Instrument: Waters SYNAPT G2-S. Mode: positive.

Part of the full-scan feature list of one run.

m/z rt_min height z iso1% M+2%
818.359 7.76 2.8e3 - - -
516.306 7.76 9.2e2 - - -
339.253 7.76 7.7e2 - - -
351.216 7.76 2.9e2 - - -
279.232 7.78 7.0e2 - - -
194.118 7.78 3.3e2 - - -
640.346 7.80 1.9e3 - - -
337.274 7.83 2.9e3 - - -
184.073 7.84 1.8e3 - - -
445.265 7.84 3.6e2 - - -
526.291 7.88 1.7e3 - - -
329.174 7.88 4.2e2 - - -
482.324 7.90 1.5e3 - - -
263.237 7.90 1.1e3 - - -
480.343 7.90 1.1e3 - - -
579.291 7.90 8.9e2 - - -
425.231 7.90 4.6e2 - - -
561.279 7.90 3.3e2 - - -
359.171 7.90 2.9e2 - - -
974.479 7.91 5.3e2 - - -
619.284 7.91 2.9e2 - - -
337.274 7.93 2.6e3 1 27 -
500.275 7.93 2.4e3 - - -
972.482 7.93 4.0e2 - - -
559.298 7.95 3.8e3 - - -
289.154 7.95 2.1e3 - - -
104.107 7.95 2.1e3 - - -
314.286 7.95 1.2e3 - - -
347.125 7.95 6.6e2 - - -
279.232 7.96 8.3e2 - - -
435.199 7.96 4.1e2 - - -
365.136 7.98 2.9e3 - - -
796.409 7.98 3.3e2 - - -
608.402 8.00 5.4e2 - - -
397.162 8.00 5.3e2 1 37 -
374.342 8.00 4.6e2 - - -
172.095 8.00 3.5e2 - - -
357.208 8.00 3.1e2 - - -
413.267 8.02 6.3e2 - - -
103.076 8.02 2.8e2 - - -
212.238 8.03 1.4e3 - - -
119.086 8.03 7.8e2 - - -
974.504 8.03 6.1e2 - - -
296.295 8.07 3.9e3 - - -
508.337 8.07 1.0e3 - - -
282.278 8.07 5.2e2 - - -
479.267 8.07 3.6e2 - - -
277.216 8.10 1.7e3 - - -
163.076 8.10 1.2e3 - - -
325.212 8.10 7.6e2 - - -
413.135 8.10 6.5e2 - - -
622.372 8.10 5.3e2 - - -
295.227 8.10 3.3e2 - - -
381.110 8.11 2.5e3 1 24 -
314.341 8.11 2.0e3 - - -
105.034 8.11 7.2e2 - - -
410.323 8.11 7.1e2 - - -
476.303 8.11 3.1e2 - - -
139.988 8.11 2.9e2 - - -
335.219 8.13 1.6e3 1 22 -
561.232 8.13 1.4e3 - - -
577.204 8.13 1.4e3 - - -
608.402 8.13 1.1e3 - - -
269.209 8.13 9.4e2 - - -
351.193 8.13 6.2e2 - - -
848.632 8.13 2.8e2 - - -
313.235 8.15 8.3e2 - - -
496.358 8.15 8.0e2 - - -
543.339 8.15 6.8e2 - - -
562.358 8.15 5.6e2 - - -
642.362 8.15 3.5e2 - - -
329.209 8.15 3.2e2 - - -
283.263 8.16 2.6e3 1 18 -
429.282 8.16 2.0e3 1 17 -
820.562 8.16 1.3e3 1 51 -
484.382 8.16 9.6e2 - - -
440.359 8.16 8.0e2 - - -
445.257 8.16 6.6e2 - - -
753.440 8.16 6.0e2 1 39 -
281.247 8.16 4.0e2 - - -
813.439 8.16 3.9e2 - - -
821.560 8.16 3.7e2 - - -
133.087 8.16 3.4e2 - - -
395.207 8.18 6.2e3 1 22 -
732.509 8.18 5.4e3 1 38 11
484.254 8.18 3.8e3 - - -
776.536 8.18 2.7e3 1 31 10
451.327 8.18 2.2e3 - - -
467.227 8.18 1.5e3 - - -
225.111 8.18 1.4e3 - - -
709.409 8.18 9.5e2 1 38 -
313.274 8.18 8.9e2 - - -
864.588 8.18 5.9e2 - - -
360.364 8.18 5.5e2 - - -
693.436 8.18 5.4e2 1 32 -
602.446 8.18 4.7e2 - - -
468.353 8.18 3.7e2 - - -
537.286 8.18 2.9e2 - - -
473.308 8.20 5.5e3 1 24 -
227.201 8.20 5.4e3 1 17 -
